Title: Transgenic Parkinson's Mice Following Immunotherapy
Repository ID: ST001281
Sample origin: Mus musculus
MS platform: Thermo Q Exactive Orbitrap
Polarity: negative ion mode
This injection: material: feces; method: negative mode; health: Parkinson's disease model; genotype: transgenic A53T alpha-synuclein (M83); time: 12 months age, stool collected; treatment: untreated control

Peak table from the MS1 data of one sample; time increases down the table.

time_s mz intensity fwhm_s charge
457 231.885 1.7e4 5 -
458 706.493 3.4e4 15 -
458 776.888 2.2e4 28 -
458 232.987 1.8e4 33 -
458 662.479 1.6e4 3 -
458 397.369 1.3e4 5 -
458 974.826 1.3e4 6 -
458 736.791 1.7e4 11 -
458 734.830 1.5e4 12 -
459 703.024 1.3e4 10 -
459 797.140 1.6e4 29 -
459 632.110 1.6e4 9 -
459 668.068 1.3e4 8 -
459 298.957 1.3e4 8 -
460 735.147 5.9e4 29 -
460 815.089 1.7e4 34 -
460 583.066 1.5e4 5 -
460 646.127 1.4e4 2 -
460 603.170 6.5e4 8 -
460 731.152 3.1e4 12 -
460 613.095 3.0e4 9 -
460 595.149 1.8e4 8 -
460 638.134 1.7e4 6 -
460 710.117 1.6e4 11 -
460 779.130 1.4e4 5 -
460 557.190 1.4e4 5 -
460 662.140 1.3e4 4 -
461 621.182 3.6e4 9 -
461 577.135 3.5e4 7 -
461 686.176 2.7e4 11 -
461 571.047 2.2e4 8 -
461 626.116 2.1e4 7 -
461 655.080 1.9e4 6 -
461 715.136 1.9e4 7 -
461 565.055 1.8e4 6 -
461 679.178 1.8e4 6 -
461 606.171 1.7e4 5 -
461 818.796 1.6e4 8 -
461 605.009 1.5e4 4 -
461 687.170 5.9e4 14 -
461 609.099 4.9e4 7 -
461 657.076 4.4e4 8 -
461 599.080 4.4e4 10 -
461 687.105 3.6e4 8 -
461 685.109 3.4e4 7 -
461 248.921 3.1e4 5 -
461 629.045 3.0e4 7 -
461 248.997 2.7e4 2 -
461 573.141 2.4e4 7 -
461 603.011 2.1e4 6 -
461 555.192 2.1e4 7 -
461 671.839 2.0e4 6 -
461 601.013 1.8e4 6 -
461 660.078 1.7e4 5 -
461 564.122 1.3e4 4 -
461 617.185 5.4e4 7 1
461 653.144 5.0e4 7 -
461 689.166 3.2e4 13 -
461 649.150 2.7e4 7 -
461 645.058 2.4e4 7 -
461 647.056 2.3e4 10 -
461 699.123 2.3e4 7 -
461 691.039 2.0e4 6 -
461 654.891 1.8e4 12 -
461 663.164 1.8e4 6 -
461 721.067 1.8e4 5 -
461 596.088 1.5e4 5 -
461 382.913 1.5e4 15 -
461 676.091 1.4e4 8 -
461 736.791 1.4e4 2 -
462 591.151 6.2e4 7 1
462 639.128 5.9e4 8 -
462 587.157 4.1e4 8 -
462 621.119 3.6e4 7 -
462 667.159 3.6e4 7 -
462 673.090 3.5e4 7 -
462 701.121 2.5e4 7 -
462 674.515 2.3e4 5 -
462 713.140 2.0e4 7 -
462 633.198 1.9e4 6 -
462 604.173 1.8e4 8 -
462 707.050 1.5e4 6 -
462 682.885 1.4e4 4 -
462 834.772 1.3e4 4 -
462 561.122 5.6e4 8 1
462 611.097 4.3e4 7 -
462 575.138 4.0e4 8 1
462 533.090 3.5e4 7 -
462 559.125 3.1e4 7 -
462 635.134 3.0e4 7 -
462 590.157 2.3e4 7 -
462 1019.224 2.2e4 4 1
462 628.115 2.1e4 9 -
462 565.116 2.0e4 7 -
462 569.209 1.9e4 5 -
462 531.094 1.9e4 6 -
462 535.865 1.6e4 5 -
462 672.836 1.6e4 4 -
462 605.849 1.6e4 26 -
462 642.130 1.5e4 8 -
462 636.044 1.5e4 10 -
462 581.068 1.5e4 5 -
462 627.049 1.4e4 3 -
462 725.126 1.3e4 13 -
462 719.070 1.3e4 3 -
462 547.106 1.3e4 4 -
463 595.084 6.3e4 8 -
463 637.131 5.9e4 7 -
463 597.081 5.9e4 7 1
463 651.147 5.6e4 8 1
463 659.074 5.0e4 7 -
463 619.182 4.0e4 7 1
463 601.173 3.9e4 7 -
463 569.049 3.8e4 7 -
463 567.053 3.8e4 8 -
463 631.042 3.7e4 7 -
463 671.092 3.2e4 8 -
463 828.547 3.0e4 5 -
463 615.189 2.9e4 8 -
463 593.087 2.8e4 7 -
463 535.088 2.7e4 7 -
463 339.234 2.3e4 8 -
463 643.060 2.3e4 7 -
463 631.202 2.3e4 8 -
463 579.133 2.1e4 6 -
463 262.075 1.9e4 6 -
463 639.193 1.9e4 10 -
463 662.077 1.8e4 14 -
463 536.861 1.6e4 6 -
463 629.205 1.5e4 4 -
463 605.167 5.5e4 8 -
463 607.103 2.4e4 7 -
463 736.150 2.0e4 28 -
463 667.003 1.9e4 12 -
463 654.148 1.8e4 6 -
463 681.176 1.7e4 6 -
463 636.890 1.7e4 5 -
463 643.852 1.5e4 17 -
463 453.941 1.4e4 25 -
464 563.119 4.2e4 7 -
464 665.162 3.7e4 8 -
464 693.036 2.1e4 7 -
464 640.131 1.6e4 6 -
464 614.899 1.4e4 15 -
464 249.001 3.6e4 3 -
464 637.196 3.0e4 10 -
464 688.173 2.0e4 14 -
464 734.988 1.7e4 100 -
464 683.176 4.7e4 12 1
464 701.186 3.3e4 11 -
464 747.165 3.1e4 27 -
464 700.529 3.0e4 6 -
464 635.198 2.5e4 9 -
464 751.159 2.0e4 13 -
464 704.125 1.9e4 9 -
464 801.072 1.5e4 8 -
464 605.072 1.4e4 11 -
465 749.162 3.5e4 13 -
465 248.917 3.0e4 3 -
465 697.191 2.1e4 10 -
465 745.169 1.6e4 13 -
465 651.210 1.6e4 6 -
465 646.128 1.4e4 4 -
465 745.071 1.4e4 10 -
465 815.089 1.3e4 3 -
465 669.063 1.3e4 7 -
465 699.189 4.2e4 11 -
465 659.894 1.8e4 29 -
465 703.183 1.5e4 11 -
466 794.536 2.4e4 5 -
466 1088.747 1.7e4 7 -
466 684.504 1.6e4 3 -
466 936.797 1.6e4 12 -
466 636.830 1.4e4 5 -
466 281.249 1.3e4 45 -
466 653.516 4.8e4 5 1
466 759.085 1.5e4 9 -
467 747.007 1.6e4 6 -
467 826.562 2.1e4 5 -
467 805.066 1.5e4 8 -
467 617.091 1.5e4 15 -
467 964.805 1.3e4 9 -
467 231.885 1.5e4 13 -
467 368.910 1.5e4 12 -
467 805.817 1.4e4 8 -
468 1188.754 1.4e4 2 -
468 1330.745 4.5e4 28 1
468 1066.817 2.5e4 19 -
468 429.860 1.5e4 10 -
469 249.005 2.0e4 3 -
469 974.825 1.6e4 8 -
469 944.811 6.3e4 30 -
469 520.847 1.9e4 20 -
469 384.826 1.9e4 8 -
469 656.960 1.6e4 26 -
469 707.495 1.5e4 5 -
469 226.994 1.3e4 4 -
469 520.878 5.8e4 66 -
469 1080.785 4.3e4 19 -
469 248.918 3.3e4 4 -
469 248.998 3.0e4 7 -
469 384.853 2.7e4 3 -
469 520.781 2.7e4 3 -
469 792.800 2.2e4 6 -
469 792.785 2.0e4 6 -
469 212.900 1.6e4 34 -
469 671.839 1.5e4 13 -
469 533.090 1.3e4 6 -
470 1472.736 4.2e4 19 -
470 385.014 2.7e4 14 -
470 521.031 2.7e4 3 -
470 656.840 2.4e4 14 -
470 523.918 2.2e4 34 -
470 866.439 1.8e4 5 -
470 310.902 1.8e4 9 -
470 678.832 1.3e4 5 -
470 730.466 4.6e4 5 1
470 314.083 3.9e4 32 -
470 1070.402 3.1e4 5 1
470 1466.721 2.2e4 27 -
470 249.013 2.1e4 3 -
470 792.923 1.6e4 26 -
470 316.874 1.6e4 15 -
470 1132.800 1.5e4 30 -
470 723.803 1.5e4 14 -
470 248.850 1.4e4 9 -
470 502.966 1.3e4 8 -
471 798.453 6.1e4 5 1
471 934.428 3.7e4 6 1
471 204.964 3.4e4 42 -
471 1195.773 2.2e4 29 -
471 385.004 1.7e4 3 -
471 537.886 1.7e4 26 -
471 809.844 1.5e4 9 -
471 1342.351 1.4e4 3 -
471 248.923 3.1e4 3 -
471 384.864 2.6e4 11 -
471 1206.377 2.0e4 4 -
471 520.986 1.9e4 8 -
471 212.921 1.9e4 33 -
471 656.812 1.8e4 31 -
471 212.920 1.5e4 12 -
471 588.825 1.3e4 9 -
471 838.851 2.6e4 31 -
471 589.901 1.4e4 2 -
472 247.880 3.0e4 31 -
472 552.465 1.8e4 4 -
472 1202.792 1.6e4 9 -
472 371.886 1.3e4 12 -
472 323.902 2.2e4 71 -
472 1473.740 1.4e4 10 -
473 1201.790 4.9e4 20 -
473 1216.762 2.4e4 20 -
473 885.550 2.2e4 4 1
473 520.835 1.4e4 5 -
473 802.562 4.0e4 6 1
473 726.545 2.0e4 5 -
473 538.883 1.5e4 30 -
473 877.839 1.5e4 11 -
473 288.900 1.3e4 11 -
474 1608.710 2.2e4 18 -
474 384.854 2.0e4 3 -
474 1352.736 1.7e4 9 -
474 1116.753 1.6e4 30 -
474 248.989 1.4e4 5 -
474 384.991 1.3e4 5 -
474 221.025 1.3e4 5 -
474 1122.771 3.4e4 30 -
474 248.936 1.6e4 6 -
474 384.888 1.4e4 5 -
474 828.577 1.4e4 3 -
475 249.015 1.5e4 4 -
475 1258.747 1.5e4 27 -
476 491.360 4.3e4 21 -
476 248.994 1.7e4 3 -
476 749.584 1.4e4 5 -
476 248.909 1.4e4 5 -
476 635.197 1.6e4 7 -
476 747.007 1.7e4 34 -
476 667.003 1.6e4 33 -
476 653.144 1.6e4 5 -
476 376.069 1.4e4 11 -
476 761.181 1.4e4 6 -
476 730.062 1.3e4 21 -
477 559.347 4.5e4 16 1
477 492.363 1.5e4 14 -
477 535.864 1.4e4 11 -
477 668.510 5.3e4 5 1
477 600.522 2.5e4 6 -
477 411.385 2.2e4 7 -
477 651.146 2.0e4 13 -
477 637.197 2.0e4 13 -
477 611.097 1.8e4 15 -
477 629.044 1.6e4 7 -
477 751.098 1.5e4 11 -
477 745.170 1.4e4 9 -
477 644.128 1.4e4 5 -
477 587.158 1.3e4 7 -
477 703.024 1.3e4 13 -
477 636.830 1.3e4 6 -
477 763.179 1.3e4 5 -
477 667.159 1.3e4 5 -
478 698.035 1.5e4 21 -
478 742.079 1.3e4 10 -
478 593.148 1.3e4 4 -
478 647.056 1.3e4 5 -
478 659.073 2.1e4 7 -
478 605.167 2.1e4 7 -
478 563.119 1.8e4 19 -
478 567.053 1.8e4 16 -
478 654.891 1.7e4 10 -
478 647.120 1.6e4 36 -
478 630.114 1.5e4 34 -
478 533.090 1.5e4 6 -
478 740.083 1.4e4 10 -
478 577.135 1.4e4 6 -
478 671.092 1.4e4 4 -
478 674.157 1.4e4 14 -
478 518.804 1.4e4 26 -
478 747.520 4.4e4 6 1
478 696.099 1.7e4 14 -
478 631.041 1.5e4 10 -
478 621.119 1.5e4 6 -
478 651.211 1.3e4 8 -
479 808.536 5.6e4 6 1
479 762.575 3.0e4 5 1
479 569.048 2.0e4 7 -
479 575.137 1.9e4 8 -
479 988.794 1.7e4 30 -
479 688.172 1.5e4 7 -
479 619.182 1.4e4 9 -
479 605.071 1.4e4 4 -
479 669.063 1.4e4 15 -
479 756.096 1.8e4 9 -
479 715.202 1.4e4 13 -
479 631.202 1.3e4 5 -
480 636.484 2.4e4 5 -
480 384.826 1.7e4 8 -
480 718.541 1.6e4 5 -
480 751.159 1.4e4 8 -
480 773.535 2.1e4 11 -
480 568.494 1.5e4 3 -
481 734.154 1.4e4 12 -
481 617.091 1.3e4 9 -
481 248.908 2.1e4 3 -
481 248.927 2.9e4 15 -
481 786.531 1.6e4 5 -
482 226.969 2.0e4 18 -
482 326.188 1.4e4 47 -
482 810.569 2.4e4 6 1
483 300.068 1.3e4 4 -
483 248.920 4.9e4 2 -
483 666.494 2.0e4 5 -
483 676.494 1.3e4 3 -
483 346.891 1.3e4 13 -
484 1060.799 1.3e4 13 -
485 384.976 2.3e4 183 -
485 954.774 1.3e4 6 -
485 344.094 1.3e4 29 -
486 800.823 2.2e4 11 -
486 806.810 2.1e4 38 -
486 771.868 2.0e4 6 -
486 636.043 1.5e4 5 -
486 974.826 1.5e4 14 -
486 435.894 1.4e4 90 -
486 540.904 1.4e4 23 -
486 463.843 1.3e4 11 -
486 669.438 5.6e4 5 -
486 812.809 1.9e4 7 -
486 1100.781 1.7e4 21 -
486 805.818 1.6e4 10 -
486 682.885 1.5e4 3 -
486 643.851 1.4e4 6 -
486 586.904 1.3e4 13 -
486 806.601 3.5e4 6 1
486 326.972 3.4e4 347 -
486 936.797 2.2e4 7 -
486 1188.753 1.8e4 19 -
486 818.796 1.6e4 7 -
486 834.772 1.6e4 11 -
486 811.812 1.5e4 18 -
486 672.836 1.5e4 5 -
486 599.819 1.4e4 5 -
486 466.837 1.4e4 4 -
487 723.803 1.6e4 8 -
487 455.848 1.5e4 5 -
487 678.832 1.5e4 9 -
487 640.841 1.4e4 19 -
487 1366.715 1.4e4 21 -
487 249.009 1.3e4 6 -
487 382.912 1.3e4 14 -
487 814.808 1.3e4 5 -
487 590.824 1.3e4 11 -
487 248.857 1.3e4 8 -
487 248.998 3.1e4 5 -
487 248.920 2.9e4 9 -
487 385.007 2.6e4 4 -
487 1088.747 2.3e4 7 -
487 521.021 2.2e4 3 -
487 670.442 2.2e4 5 -
